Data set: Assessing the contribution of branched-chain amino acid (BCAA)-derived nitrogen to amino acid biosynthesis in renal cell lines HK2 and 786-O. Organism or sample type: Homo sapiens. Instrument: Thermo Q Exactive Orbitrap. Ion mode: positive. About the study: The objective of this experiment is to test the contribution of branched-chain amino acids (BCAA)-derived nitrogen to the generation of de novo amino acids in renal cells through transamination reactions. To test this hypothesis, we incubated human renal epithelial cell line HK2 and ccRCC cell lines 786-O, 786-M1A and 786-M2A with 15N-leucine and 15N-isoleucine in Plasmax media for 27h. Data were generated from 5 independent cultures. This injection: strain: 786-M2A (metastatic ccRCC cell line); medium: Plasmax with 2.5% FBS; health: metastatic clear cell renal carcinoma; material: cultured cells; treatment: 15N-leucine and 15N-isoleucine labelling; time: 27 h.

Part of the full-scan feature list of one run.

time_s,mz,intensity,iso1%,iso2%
244,432.067,9.4e4,-,-
244,389.036,8.5e4,-,-
245,413.265,1.7e5,-,-
246,105.042,8.5e4,-,-
248,275.257,1.1e5,-,-
248,302.147,1.1e5,-,-
248,204.086,9.8e4,-,-
249,88.075,7.6e5,-,-
249,335.157,3.7e5,-,-
249,177.062,2.5e5,-,-
249,370.233,2.2e5,-,-
249,106.086,2.0e5,-,-
249,133.082,2.0e5,-,-
249,141.065,1.7e5,-,-
249,186.112,9.5e4,-,-
249,132.086,8.7e4,-,-
249,247.226,8.5e4,-,-
250,174.125,9.7e5,-,-
250,371.229,4.8e5,24,-
250,204.091,4.4e5,-,-
250,173.128,4.0e5,-,-
250,217.055,2.6e5,-,-
250,459.098,2.6e5,-,-
250,85.027,1.8e5,-,-
250,460.099,1.5e5,-,-
250,342.201,1.2e5,-,-
250,225.122,9.0e4,-,-
251,129.102,3.7e5,-,-
251,461.095,2.7e5,-,-
251,148.060,2.5e5,-,-
251,131.106,1.2e5,-,-
251,215.164,9.9e4,-,-
251,211.068,9.6e4,-,-
251,227.200,8.8e4,-,-
251,151.084,8.7e4,-,-
253,176.065,1.1e5,-,-
253,212.086,1.1e5,-,-
253,323.019,8.7e4,-,-
254,145.049,6.0e5,-,-
254,289.256,2.0e5,-,-
254,133.083,1.7e5,-,-
254,184.058,1.5e5,-,-
255,98.984,6.7e5,-,-
255,85.027,3.7e5,-,-
255,118.097,2.7e5,-,-
255,189.086,2.5e5,-,-
255,171.076,2.4e5,-,-
255,217.117,2.0e5,-,-
255,212.084,1.7e5,-,-
255,158.096,1.3e5,-,-
255,348.027,1.1e5,-,-
255,206.039,1.1e5,-,-
257,205.120,6.0e5,-,-
257,116.070,5.5e5,-,-
257,235.080,3.4e5,-,-
257,144.102,3.4e5,-,-
257,445.163,2.2e5,-,-
257,419.313,2.1e5,-,-
257,212.105,1.1e5,-,-
257,260.127,1.1e5,-,-
258,136.075,1.0e6,-,-
258,204.101,2.3e5,-,-
258,204.144,2.0e5,-,-
258,133.114,1.8e5,-,-
258,117.067,1.4e5,-,-
259,204.133,1.1e6,-,-
259,204.110,4.7e5,19,-
259,118.070,4.1e5,-,-
259,235.154,1.5e5,-,-
259,245.149,1.5e5,-,-
259,209.091,1.3e5,-,-
259,115.075,1.2e5,-,-
259,150.037,1.1e5,-,-
260,131.047,4.0e5,-,-
260,204.096,4.0e5,-,-
260,204.043,3.5e5,-,-
260,164.076,2.2e5,-,-
260,204.138,2.1e5,-,-
260,164.136,1.9e5,-,-
260,309.203,1.8e5,-,-
260,207.130,1.5e5,-,-
260,97.039,1.5e5,-,-
260,179.048,1.3e5,-,-
260,106.050,9.6e4,-,-
262,118.050,5.2e5,-,-
262,185.128,1.0e5,-,-
263,118.071,8.6e5,-,-
263,118.051,7.2e5,-,-
263,98.984,6.7e5,-,-
263,149.117,5.9e5,-,-
263,118.079,5.4e5,-,-
263,128.143,1.4e5,-,-
263,88.050,1.3e5,-,-
263,172.169,1.3e5,-,-
264,119.083,9.0e5,-,-
264,127.072,7.4e5,-,-
264,118.121,7.2e5,-,-
264,168.945,1.8e5,-,-
264,142.116,1.4e5,-,-
264,288.191,1.4e5,-,-
265,105.953,1.6e5,-,-
267,111.117,1.0e6,-,-
267,140.068,4.1e5,-,-
267,257.147,3.1e5,-,-
267,338.265,1.6e5,-,-
268,176.139,2.6e5,-,-
268,216.058,1.5e5,-,-
268,170.096,1.4e5,-,-
268,344.227,1.3e5,-,-
268,188.128,1.2e5,-,-
269,235.164,5.9e5,-,-
269,118.123,2.4e5,-,-
271,118.092,1.1e6,-,-
271,98.984,6.0e5,-,-
271,118.077,6.0e5,-,-
271,118.052,5.9e5,-,-
271,461.096,2.3e5,-,-
271,117.091,1.8e5,-,-
271,118.109,1.8e5,-,-
271,177.062,1.6e5,-,-
271,237.169,1.3e5,-,-
272,371.229,3.1e5,-,-
272,370.233,2.1e5,-,-
272,458.101,1.9e5,-,-
272,176.065,1.2e5,-,-
272,172.152,1.1e5,-,-
272,172.169,1.0e5,-,-
272,418.315,9.8e4,-,-
273,139.050,3.6e5,-,-
273,283.026,1.3e5,-,-
274,291.069,4.6e5,17,-
274,328.331,1.8e5,-,-
274,257.074,1.1e5,-,-
276,213.123,5.5e5,-,-
276,174.992,2.0e5,-,-
276,212.084,1.6e5,-,-
276,282.029,1.2e5,-,-
276,221.138,1.2e5,-,-
276,132.086,9.1e4,-,-
277,137.045,2.0e5,-,-
277,460.099,2.0e5,-,-
277,138.066,1.5e5,-,-
277,212.105,1.4e5,-,-
277,306.253,1.0e5,-,-
277,212.062,1.0e5,-,-
277,269.087,8.7e4,-,-
278,463.093,1.0e5,-,-
278,80.049,9.1e4,-,-
280,164.091,1.3e5,-,-
280,198.112,1.1e5,-,-
280,316.187,8.8e4,-,-
281,175.071,1.8e5,-,-
281,614.482,1.3e5,39,-
281,571.459,8.5e4,-,-
282,156.174,7.8e5,13,-
282,157.060,1.8e5,-,-
283,194.022,1.1e5,-,-
285,220.177,9.3e4,-,-
286,139.050,5.3e5,-,-
286,111.055,9.3e4,-,-
287,123.055,1.0e6,-,-
287,104.053,6.4e5,-,-
287,102.055,1.6e5,-,-
287,112.120,1.2e5,-,-
287,151.057,1.1e5,-,-
287,164.066,9.9e4,-,-
287,234.014,9.5e4,-,-
287,129.127,9.5e4,-,-
289,150.051,1.0e5,-,-
290,155.053,1.3e5,-,-
290,212.128,9.0e4,-,-
291,144.927,1.0e5,-,-
292,214.120,1.3e5,-,-
292,277.198,1.2e5,-,-
292,124.058,9.5e4,-,-
292,348.989,8.6e4,-,-
294,194.048,1.4e5,-,-
294,141.091,9.4e4,-,-
295,261.089,9.7e4,-,-
295,206.146,9.3e4,-,-
296,141.113,1.1e6,-,-
296,98.984,6.8e5,-,-
296,138.055,4.5e5,-,-
296,205.085,1.6e5,-,-
296,222.096,1.5e5,-,-
296,250.987,1.0e5,-,-
298,204.086,3.7e5,-,-
298,160.094,1.6e5,-,-
298,158.083,1.5e5,-,-
299,186.076,1.9e5,-,-
299,175.086,1.0e5,-,-
300,244.078,8.9e5,11,-
300,170.060,2.3e5,-,-
300,207.103,1.8e5,-,-
300,460.148,1.2e5,-,-
301,322.153,1.1e5,-,-
301,533.094,9.0e4,-,-
303,315.157,2.4e5,-,-
303,188.061,2.1e5,-,-
303,475.132,1.9e5,30,-
